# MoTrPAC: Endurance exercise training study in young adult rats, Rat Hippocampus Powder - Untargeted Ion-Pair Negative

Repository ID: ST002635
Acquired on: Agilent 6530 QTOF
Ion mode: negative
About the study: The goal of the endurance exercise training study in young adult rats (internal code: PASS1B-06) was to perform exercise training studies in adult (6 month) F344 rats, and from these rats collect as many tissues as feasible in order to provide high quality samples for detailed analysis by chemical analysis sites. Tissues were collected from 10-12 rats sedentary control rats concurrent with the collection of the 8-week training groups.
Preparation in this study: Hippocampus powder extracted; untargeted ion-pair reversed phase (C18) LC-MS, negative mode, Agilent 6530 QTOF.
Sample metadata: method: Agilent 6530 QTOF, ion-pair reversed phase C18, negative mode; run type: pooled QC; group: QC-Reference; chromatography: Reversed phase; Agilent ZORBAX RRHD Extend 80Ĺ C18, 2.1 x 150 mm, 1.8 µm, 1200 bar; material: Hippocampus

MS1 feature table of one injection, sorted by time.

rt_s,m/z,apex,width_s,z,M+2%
11,628.879,9.6e2,6,-,-
11,612.918,9.4e2,12,-,-
12,620.998,8.4e2,14,-,-
13,650.902,8.8e2,8,-,-
13,790.885,8.3e2,9,-,-
14,720.954,8.1e2,5,-,-
15,552.885,1.1e3,30,-,-
16,562.987,9.6e2,23,-,-
16,610.910,8.8e2,14,-,-
16,530.926,8.4e2,15,-,-
18,694.912,8.9e2,13,-,-
19,234.976,2.5e3,7,-,-
19,141.017,2.5e3,9,-,-
19,492.942,9.8e2,13,-,-
19,558.957,8.9e2,21,-,-
20,310.203,2.2e3,7,-,-
21,638.958,1.1e3,11,-,-
21,982.019,1.0e3,11,-,-
24,776.910,1.2e3,10,-,-
24,614.928,9.2e2,11,-,-
27,540.971,1.1e3,38,-,-
29,628.873,8.0e2,8,-,-
30,522.966,8.4e2,15,-,-
31,536.920,9.9e2,20,-,-
31,674.944,9.6e2,8,-,-
31,530.920,8.1e2,10,-,-
31,590.940,8.0e2,8,-,-
34,692.917,1.1e3,14,-,-
35,476.959,1.1e3,9,-,-
35,522.972,1.0e3,24,-,-
35,594.935,8.1e2,9,-,-
36,656.952,1.3e3,14,-,-
36,614.919,1.2e3,22,-,-
37,722.955,1.0e3,10,-,-
38,534.921,1.0e3,14,-,-
38,732.919,9.3e2,6,-,-
39,528.901,1.1e3,8,-,-
39,520.970,9.4e2,9,-,-
39,710.902,8.4e2,11,-,-
40,612.909,9.3e2,8,-,-
